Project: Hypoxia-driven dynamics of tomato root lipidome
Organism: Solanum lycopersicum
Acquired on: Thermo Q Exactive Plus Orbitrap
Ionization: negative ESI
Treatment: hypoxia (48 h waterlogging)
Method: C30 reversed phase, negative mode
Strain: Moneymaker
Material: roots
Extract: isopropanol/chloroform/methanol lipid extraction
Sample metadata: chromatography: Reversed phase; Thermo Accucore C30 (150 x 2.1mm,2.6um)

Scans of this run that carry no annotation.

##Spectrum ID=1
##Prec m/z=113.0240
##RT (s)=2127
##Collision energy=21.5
Mass,RelativeIntensity
68.9943,1.00
59.0488,0.02
//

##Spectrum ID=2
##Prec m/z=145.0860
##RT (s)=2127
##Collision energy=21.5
Mass,RelativeIntensity
115.9194,1.00
100.9322,0.34
101.0595,0.23
83.0489,0.21
145.0860,0.19
99.0799,0.17
116.9195,0.12
99.9242,0.07
101.9323,0.05
116.9269,0.04
127.0385,0.03
52.9409,0.03
90.9231,0.03
85.0920,0.02
//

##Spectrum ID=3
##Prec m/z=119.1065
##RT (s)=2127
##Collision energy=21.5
Mass,RelativeIntensity
100.9243,1.00
61.9868,0.69
101.9226,0.59
//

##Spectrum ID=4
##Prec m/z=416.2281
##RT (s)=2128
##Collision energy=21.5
Mass,RelativeIntensity
112.9842,1.00
214.9131,0.86
198.9632,0.69
144.8639,0.64
73.9911,0.64
126.8895,0.62
136.8764,0.60
//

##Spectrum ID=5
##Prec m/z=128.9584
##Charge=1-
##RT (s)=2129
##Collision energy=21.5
Mass,RelativeIntensity
85.0280,1.00
101.0228,0.35
103.8550,0.29
59.9517,0.23
107.9029,0.21
//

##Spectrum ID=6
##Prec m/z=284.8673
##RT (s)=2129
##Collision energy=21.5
Mass,RelativeIntensity
252.8771,1.00
158.8900,0.11
112.9843,0.08
//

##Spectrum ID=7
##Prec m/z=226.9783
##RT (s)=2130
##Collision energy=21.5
Mass,RelativeIntensity
112.9842,1.00
68.9943,0.08
//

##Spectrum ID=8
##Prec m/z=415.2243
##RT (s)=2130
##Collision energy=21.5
Mass,RelativeIntensity
212.9109,1.00
213.9121,0.69
241.9126,0.47
200.8516,0.33
112.9841,0.32
242.9140,0.28
199.8501,0.28
298.8476,0.23
360.3625,0.20
349.8170,0.20
183.9086,0.20
101.9325,0.18
51.9169,0.16
54.0730,0.16
//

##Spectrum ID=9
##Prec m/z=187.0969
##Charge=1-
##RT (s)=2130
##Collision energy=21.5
Mass,RelativeIntensity
187.0969,1.00
125.0958,0.46
159.8930,0.24
158.8919,0.16
142.8969,0.14
143.8979,0.13
99.9243,0.06
115.9191,0.04
126.0990,0.03
59.0123,0.03
100.9320,0.03
116.9271,0.02
143.0700,0.02
142.9427,0.02
//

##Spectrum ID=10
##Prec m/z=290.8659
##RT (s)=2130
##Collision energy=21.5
Mass,RelativeIntensity
258.8757,1.00
164.8881,0.10
290.8663,0.04
258.8476,0.03
//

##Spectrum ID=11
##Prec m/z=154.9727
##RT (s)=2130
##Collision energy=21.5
Mass,RelativeIntensity
112.9843,1.00
60.9856,0.27
68.9942,0.17
58.9900,0.10
111.0437,0.03
111.0802,0.03
154.9723,0.02
//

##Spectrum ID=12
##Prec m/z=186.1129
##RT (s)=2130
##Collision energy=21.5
Mass,RelativeIntensity
186.1128,1.00
125.0959,0.56
158.8920,0.19
142.8969,0.15
71.0192,0.08
112.9842,0.03
169.0860,0.02
143.0703,0.02
99.9241,0.02
124.8354,0.02
65.9145,0.02
59.8897,0.01
//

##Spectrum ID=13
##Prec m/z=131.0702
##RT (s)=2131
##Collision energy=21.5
Mass,RelativeIntensity
87.0437,1.00
131.0701,0.86
113.9249,0.61
85.0644,0.47
99.9243,0.25
113.0225,0.19
//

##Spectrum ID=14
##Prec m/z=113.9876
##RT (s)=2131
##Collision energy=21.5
Mass,RelativeIntensity
68.9943,1.00
69.9976,0.87
113.9876,0.18
59.0487,0.06
57.0331,0.04
97.9301,0.03
//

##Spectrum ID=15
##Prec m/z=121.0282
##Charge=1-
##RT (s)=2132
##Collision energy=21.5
Mass,RelativeIntensity
121.0282,1.00
70.8870,0.10
94.0284,0.05
84.0374,0.02
98.9485,0.02
//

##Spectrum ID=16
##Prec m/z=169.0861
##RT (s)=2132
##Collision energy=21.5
Mass,RelativeIntensity
125.0959,1.00
169.0862,0.41
125.0595,0.09
71.0487,0.08
97.0647,0.05
134.8642,0.03
126.0996,0.03
83.0481,0.03
141.8735,0.02
//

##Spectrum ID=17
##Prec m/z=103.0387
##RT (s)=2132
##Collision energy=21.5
Mass,RelativeIntensity
57.0331,1.00
70.0695,0.52
59.0487,0.29
103.0387,0.26
59.0124,0.06
//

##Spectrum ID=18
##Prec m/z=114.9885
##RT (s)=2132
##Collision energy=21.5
Mass,RelativeIntensity
68.9943,1.00
99.9244,0.38
114.9886,0.09
71.0124,0.08
97.9298,0.07
69.9975,0.05
86.0599,0.03
//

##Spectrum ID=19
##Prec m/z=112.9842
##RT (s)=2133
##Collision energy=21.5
Mass,RelativeIntensity
68.9943,1.00
112.9843,0.10
69.0534,0.05
//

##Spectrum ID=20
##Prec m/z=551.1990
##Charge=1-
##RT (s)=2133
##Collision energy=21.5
Mass,RelativeIntensity
112.9842,1.00
68.9943,0.11
//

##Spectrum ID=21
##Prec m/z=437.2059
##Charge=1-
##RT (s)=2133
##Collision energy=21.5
Mass,RelativeIntensity
112.9842,1.00
68.9942,0.09
//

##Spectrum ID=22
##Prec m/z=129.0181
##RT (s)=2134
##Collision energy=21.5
Mass,RelativeIntensity
85.0280,1.00
129.0180,0.51
101.0228,0.22
74.0076,0.18
63.0197,0.17
//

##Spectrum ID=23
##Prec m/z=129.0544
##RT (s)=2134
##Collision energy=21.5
Mass,RelativeIntensity
70.5409,1.00
85.0281,0.82
101.0229,0.28
115.8255,0.17
//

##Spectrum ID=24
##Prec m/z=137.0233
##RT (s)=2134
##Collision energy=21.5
Mass,RelativeIntensity
137.0231,1.00
93.0332,0.88
108.0204,0.24
93.0441,0.19
//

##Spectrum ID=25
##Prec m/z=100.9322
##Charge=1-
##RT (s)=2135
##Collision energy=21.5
Mass,RelativeIntensity
100.9322,1.00
57.0330,0.02
//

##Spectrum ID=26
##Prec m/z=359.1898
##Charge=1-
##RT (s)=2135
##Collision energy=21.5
Mass,RelativeIntensity
233.1655,1.00
295.1820,0.59
112.9842,0.58
268.7876,0.41
344.3504,0.32
275.9105,0.26
71.8799,0.24
199.8506,0.21
95.9574,0.21
//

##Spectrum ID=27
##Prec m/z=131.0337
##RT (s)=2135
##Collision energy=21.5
Mass,RelativeIntensity
87.0438,1.00
70.9127,0.64
113.9249,0.52
85.0644,0.50
131.0336,0.30
99.9243,0.27
69.0329,0.16
85.8925,0.15
74.0866,0.12
//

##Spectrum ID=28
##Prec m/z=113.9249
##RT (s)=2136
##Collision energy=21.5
Mass,RelativeIntensity
68.9943,1.00
69.9976,0.85
113.9249,0.16
69.9161,0.14
59.0488,0.06
57.0331,0.05
97.9299,0.02
//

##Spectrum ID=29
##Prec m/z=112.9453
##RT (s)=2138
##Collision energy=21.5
Mass,RelativeIntensity
68.9943,1.00
59.0487,0.02
//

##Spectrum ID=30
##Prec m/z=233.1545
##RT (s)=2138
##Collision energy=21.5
Mass,RelativeIntensity
233.1548,1.00
201.9403,0.29
200.9394,0.25
138.9988,0.25
69.0005,0.21
112.9842,0.09
159.8927,0.07
188.9422,0.07
68.9963,0.07
157.8842,0.07
158.8923,0.05
201.8642,0.04
200.8660,0.03
158.8831,0.02
//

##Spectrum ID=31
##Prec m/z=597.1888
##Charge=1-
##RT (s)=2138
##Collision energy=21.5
Mass,RelativeIntensity
158.9745,1.00
115.9193,0.48
100.9321,0.18
112.9842,0.14
309.8992,0.02
583.4557,0.02
//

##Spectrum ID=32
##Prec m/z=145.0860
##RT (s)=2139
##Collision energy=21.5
Mass,RelativeIntensity
115.9194,1.00
100.9322,0.42
83.0488,0.21
101.0591,0.20
99.0798,0.17
145.0859,0.16
116.9195,0.12
101.9322,0.06
99.9241,0.06
116.9268,0.04
66.0135,0.03
//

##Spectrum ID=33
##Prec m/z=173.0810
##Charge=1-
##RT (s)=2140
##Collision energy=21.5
Mass,RelativeIntensity
173.0810,1.00
111.0802,0.52
112.9842,0.08
59.0123,0.05
129.0911,0.05
76.9573,0.05
78.9530,0.05
99.9242,0.04
156.8935,0.04
155.8855,0.04
127.1116,0.04
155.0701,0.03
129.0542,0.03
99.0069,0.03
//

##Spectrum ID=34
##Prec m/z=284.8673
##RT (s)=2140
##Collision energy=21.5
Mass,RelativeIntensity
252.8772,1.00
158.8897,0.13
112.9842,0.11
284.8669,0.03
//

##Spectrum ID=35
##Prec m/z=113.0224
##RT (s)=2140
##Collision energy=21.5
Mass,RelativeIntensity
68.9942,1.00
59.0488,0.02
//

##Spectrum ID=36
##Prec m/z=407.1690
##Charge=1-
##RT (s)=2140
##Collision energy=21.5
Mass,RelativeIntensity
112.9842,1.00
70.6580,0.12
68.9942,0.09
70.6536,0.08
149.3820,0.03
140.4338,0.03
63.4750,0.03
81.4225,0.03
189.7178,0.03
176.6778,0.03
191.3287,0.03
//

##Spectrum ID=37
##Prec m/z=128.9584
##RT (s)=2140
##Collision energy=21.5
Mass,RelativeIntensity
85.0281,1.00
101.0228,0.36
110.0465,0.18
//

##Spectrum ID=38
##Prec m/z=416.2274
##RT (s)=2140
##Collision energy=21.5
Mass,RelativeIntensity
70.8915,1.00
212.9103,0.50
70.8957,0.38
203.8656,0.29
241.9134,0.26
213.9148,0.25
315.3164,0.22
//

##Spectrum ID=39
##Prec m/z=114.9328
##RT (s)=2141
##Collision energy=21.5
Mass,RelativeIntensity
68.9942,1.00
114.9327,0.88
99.9243,0.38
97.9297,0.14
71.0122,0.08
71.0489,0.05
59.0490,0.04
//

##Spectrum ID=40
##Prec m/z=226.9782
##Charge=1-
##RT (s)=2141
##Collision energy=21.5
Mass,RelativeIntensity
112.9842,1.00
68.9942,0.07
//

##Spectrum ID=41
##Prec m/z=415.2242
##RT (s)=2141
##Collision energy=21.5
Mass,RelativeIntensity
212.9108,1.00
213.9117,0.64
241.9133,0.34
242.9137,0.32
298.8482,0.32
200.8502,0.27
112.9842,0.24
184.8553,0.23
216.8465,0.22
202.8675,0.20
214.9176,0.17
50.9331,0.13
//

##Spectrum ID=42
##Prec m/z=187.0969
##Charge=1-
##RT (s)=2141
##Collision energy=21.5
Mass,RelativeIntensity
187.0969,1.00
125.0959,0.45
159.8931,0.23
143.8977,0.19
158.8919,0.18
142.8973,0.10
99.9244,0.06
126.0992,0.03
115.9194,0.02
169.0858,0.02
116.9272,0.02
59.0124,0.02
143.0706,0.02
144.9230,0.02
//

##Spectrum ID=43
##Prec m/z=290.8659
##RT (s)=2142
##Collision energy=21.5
Mass,RelativeIntensity
258.8758,1.00
164.8882,0.11
112.9841,0.03
258.8479,0.03
290.8661,0.03
258.9045,0.02
//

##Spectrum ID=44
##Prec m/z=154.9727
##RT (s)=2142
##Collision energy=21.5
Mass,RelativeIntensity
112.9843,1.00
60.9856,0.28
68.9942,0.19
58.9899,0.11
111.0800,0.03
154.9729,0.03
111.0437,0.03
//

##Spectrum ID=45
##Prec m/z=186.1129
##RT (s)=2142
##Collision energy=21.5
Mass,RelativeIntensity
186.1127,1.00
125.0959,0.58
158.8920,0.23
142.8970,0.17
71.0179,0.13
112.9843,0.04
115.9197,0.02
85.8675,0.02
142.0945,0.02
113.0750,0.02
//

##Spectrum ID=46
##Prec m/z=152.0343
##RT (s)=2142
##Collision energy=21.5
Mass,RelativeIntensity
152.0343,1.00
108.0439,0.06
120.8960,0.03
119.8986,0.03
122.0367,0.03
101.0220,0.03
//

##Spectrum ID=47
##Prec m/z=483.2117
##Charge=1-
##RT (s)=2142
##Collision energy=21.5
Mass,RelativeIntensity
158.9745,1.00
112.9843,0.44
115.9194,0.21
212.9106,0.18
310.9016,0.18
309.9013,0.16
200.8523,0.14
100.9320,0.12
196.8255,0.09
//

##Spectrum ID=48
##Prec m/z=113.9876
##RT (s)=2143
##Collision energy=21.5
Mass,RelativeIntensity
68.9943,1.00
69.9976,0.89
113.9877,0.17
59.0487,0.05
57.0331,0.04
97.9301,0.02
//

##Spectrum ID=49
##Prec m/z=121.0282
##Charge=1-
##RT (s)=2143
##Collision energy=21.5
Mass,RelativeIntensity
121.0282,1.00
70.8893,0.08
70.8851,0.05
//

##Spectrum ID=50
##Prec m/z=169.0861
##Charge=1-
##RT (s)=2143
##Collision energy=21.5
Mass,RelativeIntensity
125.0959,1.00
169.0860,0.44
71.0487,0.09
125.0597,0.09
97.0643,0.05
55.0175,0.03
107.9599,0.03
154.0642,0.03
79.9307,0.02
//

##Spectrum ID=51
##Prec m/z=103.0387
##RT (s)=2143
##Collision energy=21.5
Mass,RelativeIntensity
57.0331,1.00
59.0488,0.33
103.0389,0.24
61.9871,0.05
//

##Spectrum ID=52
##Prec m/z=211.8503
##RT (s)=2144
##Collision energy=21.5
Mass,RelativeIntensity
179.8583,1.00
180.8585,0.45
211.8486,0.15
118.9227,0.08
71.0830,0.05
167.1067,0.04
71.0872,0.04
//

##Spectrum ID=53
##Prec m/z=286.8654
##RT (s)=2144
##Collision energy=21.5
Mass,RelativeIntensity
254.8754,1.00
112.9840,0.16
160.8880,0.07
255.8757,0.06
99.9236,0.04
129.8385,0.04
//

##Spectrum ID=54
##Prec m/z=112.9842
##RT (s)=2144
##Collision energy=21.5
Mass,RelativeIntensity
68.9942,1.00
112.9842,0.09
69.0534,0.05
//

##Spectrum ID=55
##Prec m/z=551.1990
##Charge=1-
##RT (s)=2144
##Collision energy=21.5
Mass,RelativeIntensity
112.9842,1.00
68.9943,0.10
//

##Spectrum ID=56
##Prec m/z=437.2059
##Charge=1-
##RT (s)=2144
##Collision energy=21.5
Mass,RelativeIntensity
112.9843,1.00
68.9942,0.09
69.4357,0.05
69.4314,0.03
//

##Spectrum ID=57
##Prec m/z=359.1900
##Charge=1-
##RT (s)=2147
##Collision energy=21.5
Mass,RelativeIntensity
233.1655,1.00
112.9841,0.62
268.7867,0.34
135.9243,0.27
167.8257,0.26
84.9719,0.23
//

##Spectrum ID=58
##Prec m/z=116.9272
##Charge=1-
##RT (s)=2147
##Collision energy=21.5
Mass,RelativeIntensity
116.9272,1.00
99.9244,0.11
73.0280,0.03
100.9244,0.01
//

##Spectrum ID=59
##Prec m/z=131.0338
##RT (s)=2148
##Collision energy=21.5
Mass,RelativeIntensity
87.0439,1.00
113.9249,0.60
85.0645,0.51
131.0336,0.38
50.9559,0.14
//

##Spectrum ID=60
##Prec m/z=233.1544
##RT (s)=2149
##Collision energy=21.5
Mass,RelativeIntensity
233.1523,1.00
68.9991,0.31
200.9393,0.29
201.9401,0.26
138.9989,0.22
159.8927,0.10
112.9844,0.08
188.9422,0.07
157.8846,0.07
158.8846,0.05
200.8655,0.05
158.8927,0.04
201.8634,0.03
100.9243,0.02
//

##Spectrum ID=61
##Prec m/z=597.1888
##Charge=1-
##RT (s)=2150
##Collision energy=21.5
Mass,RelativeIntensity
158.9744,1.00
115.9194,0.49
100.9321,0.17
112.9841,0.13
70.9291,0.08
309.9016,0.04
70.9333,0.03
91.0208,0.02
310.9033,0.02
298.8890,0.02
//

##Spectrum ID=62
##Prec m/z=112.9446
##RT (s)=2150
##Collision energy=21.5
Mass,RelativeIntensity
68.9943,1.00
59.0488,0.02
//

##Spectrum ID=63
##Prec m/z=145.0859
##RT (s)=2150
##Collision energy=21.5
Mass,RelativeIntensity
115.9194,1.00
100.9322,0.40
101.0594,0.24
83.0488,0.19
145.0856,0.18
99.0802,0.11
99.9241,0.08
116.9193,0.08
116.9271,0.05
101.9322,0.03
112.9008,0.02
69.0216,0.02
102.0632,0.02
72.9779,0.02
//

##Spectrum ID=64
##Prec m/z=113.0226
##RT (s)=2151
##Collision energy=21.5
Mass,RelativeIntensity
68.9943,1.00
59.0488,0.02
//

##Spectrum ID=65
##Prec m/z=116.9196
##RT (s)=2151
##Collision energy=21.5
Mass,RelativeIntensity
99.9244,1.00
73.0280,0.29
100.9245,0.07
//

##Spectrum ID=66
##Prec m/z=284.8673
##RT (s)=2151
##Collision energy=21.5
Mass,RelativeIntensity
252.8770,1.00
158.8894,0.13
112.9842,0.13
252.9030,0.05
284.8672,0.03
127.9309,0.02
81.0440,0.02
140.8139,0.02
//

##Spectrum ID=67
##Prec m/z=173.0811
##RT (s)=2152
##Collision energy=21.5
Mass,RelativeIntensity
173.0811,1.00
111.0802,0.49
112.9843,0.10
59.0123,0.07
156.8944,0.06
129.0911,0.04
127.1120,0.04
76.9573,0.04
78.9531,0.04
129.8781,0.03
129.0548,0.03
116.9271,0.03
53.0192,0.02
115.9191,0.02
//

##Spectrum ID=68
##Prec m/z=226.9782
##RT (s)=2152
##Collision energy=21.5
Mass,RelativeIntensity
112.9842,1.00
68.9942,0.08
//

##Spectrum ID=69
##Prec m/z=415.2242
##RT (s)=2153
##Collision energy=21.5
Mass,RelativeIntensity
212.9106,1.00
213.9121,0.62
112.9843,0.31
298.8490,0.30
241.9138,0.28
328.8627,0.24
242.9126,0.24
216.8473,0.23
144.9214,0.17
214.9152,0.17
373.9830,0.17
175.1267,0.15
200.8516,0.15
385.4522,0.15
//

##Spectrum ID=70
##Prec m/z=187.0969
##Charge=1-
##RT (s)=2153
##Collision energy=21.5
Mass,RelativeIntensity
187.0969,1.00
125.0959,0.50
159.8930,0.25
158.8921,0.20
143.8978,0.17
142.8971,0.12
99.9244,0.06
115.9193,0.04
116.9269,0.03
169.0862,0.03
126.0994,0.02
100.9324,0.02
143.1068,0.02
59.0124,0.02
//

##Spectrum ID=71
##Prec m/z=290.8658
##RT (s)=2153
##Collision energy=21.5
Mass,RelativeIntensity
258.8757,1.00
164.8882,0.11
258.8474,0.03
112.9842,0.03
290.8659,0.03
//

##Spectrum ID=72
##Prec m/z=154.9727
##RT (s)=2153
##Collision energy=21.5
Mass,RelativeIntensity
112.9842,1.00
60.9856,0.26
68.9942,0.18
58.9899,0.11
111.0802,0.04
154.9731,0.03
111.0438,0.02
//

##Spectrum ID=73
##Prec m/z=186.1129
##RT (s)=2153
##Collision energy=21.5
Mass,RelativeIntensity
186.1127,1.00
125.0959,0.58
158.8921,0.23
142.8970,0.15
99.9243,0.04
143.1063,0.02
84.0253,0.02
//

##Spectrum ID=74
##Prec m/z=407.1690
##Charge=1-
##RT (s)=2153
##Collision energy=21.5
Mass,RelativeIntensity
112.9843,1.00
68.9941,0.09
312.8858,0.03
//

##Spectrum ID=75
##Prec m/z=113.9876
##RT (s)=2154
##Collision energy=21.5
Mass,RelativeIntensity
68.9943,1.00
69.9976,0.83
113.9876,0.16
59.0487,0.06
57.0330,0.03
97.9296,0.02
//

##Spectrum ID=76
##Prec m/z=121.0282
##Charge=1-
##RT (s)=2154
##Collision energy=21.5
Mass,RelativeIntensity
121.0282,1.00
70.8878,0.12
94.0282,0.04
61.9868,0.03
95.1026,0.02
//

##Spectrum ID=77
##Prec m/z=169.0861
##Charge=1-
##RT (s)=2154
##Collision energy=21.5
Mass,RelativeIntensity
125.0958,1.00
169.0860,0.38
71.0487,0.09
97.0646,0.07
125.0598,0.05
123.0800,0.05
126.0987,0.04
69.0330,0.04
134.8928,0.03
65.0308,0.03
53.0277,0.03
//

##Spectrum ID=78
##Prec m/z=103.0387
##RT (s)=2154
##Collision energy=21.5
Mass,RelativeIntensity
57.0331,1.00
59.0487,0.26
103.0388,0.21
59.0122,0.06
86.0090,0.04
//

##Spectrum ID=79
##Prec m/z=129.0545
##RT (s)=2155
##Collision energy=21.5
Mass,RelativeIntensity
85.0280,1.00
129.0539,0.49
101.0228,0.37
//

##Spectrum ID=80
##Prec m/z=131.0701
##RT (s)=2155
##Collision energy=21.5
Mass,RelativeIntensity
87.0437,1.00
131.0700,0.66
85.0645,0.53
99.9243,0.39
113.9253,0.25
//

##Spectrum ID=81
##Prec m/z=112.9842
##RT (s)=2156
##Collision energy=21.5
Mass,RelativeIntensity
68.9943,1.00
112.9843,0.10
69.0548,0.06
59.0488,0.02
//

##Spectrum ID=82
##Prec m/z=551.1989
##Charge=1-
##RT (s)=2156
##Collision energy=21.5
Mass,RelativeIntensity
112.9843,1.00
68.9942,0.10
//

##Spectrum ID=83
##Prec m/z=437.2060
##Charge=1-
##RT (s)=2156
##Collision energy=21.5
Mass,RelativeIntensity
112.9843,1.00
68.9943,0.09
//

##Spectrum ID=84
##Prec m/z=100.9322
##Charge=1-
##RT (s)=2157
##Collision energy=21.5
Mass,RelativeIntensity
100.9322,1.00
57.0331,0.03
//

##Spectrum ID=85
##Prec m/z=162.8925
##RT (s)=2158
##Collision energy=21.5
Mass,RelativeIntensity
162.8925,1.00
119.0490,0.05
118.9912,0.05
70.8950,0.01
//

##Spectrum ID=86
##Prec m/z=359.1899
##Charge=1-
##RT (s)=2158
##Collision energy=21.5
Mass,RelativeIntensity
233.1653,1.00
112.9840,0.91
295.1811,0.41
268.7859,0.37
359.1865,0.33
206.1544,0.28
91.0220,0.22
//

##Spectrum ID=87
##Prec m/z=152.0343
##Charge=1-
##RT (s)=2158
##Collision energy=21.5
Mass,RelativeIntensity
152.0342,1.00
108.0440,0.07
109.0283,0.03
//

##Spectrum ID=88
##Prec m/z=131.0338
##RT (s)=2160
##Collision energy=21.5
Mass,RelativeIntensity
87.0436,1.00
131.0338,0.39
85.0645,0.34
113.9250,0.28
102.1349,0.10
//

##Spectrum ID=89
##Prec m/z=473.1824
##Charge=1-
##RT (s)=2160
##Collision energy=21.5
Mass,RelativeIntensity
112.9842,1.00
68.9944,0.08
323.6684,0.05
//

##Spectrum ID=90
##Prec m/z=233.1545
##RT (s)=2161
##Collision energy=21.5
Mass,RelativeIntensity
233.1525,1.00
200.9395,0.27
201.9401,0.26
138.9988,0.20
159.8928,0.10
157.8845,0.08
112.9842,0.07
188.9422,0.06
158.8925,0.06
70.9303,0.06
158.8839,0.04
200.8656,0.04
201.8643,0.03
116.9194,0.02
//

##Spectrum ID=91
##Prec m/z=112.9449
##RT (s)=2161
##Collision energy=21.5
Mass,RelativeIntensity
68.9943,1.00
59.0487,0.02
//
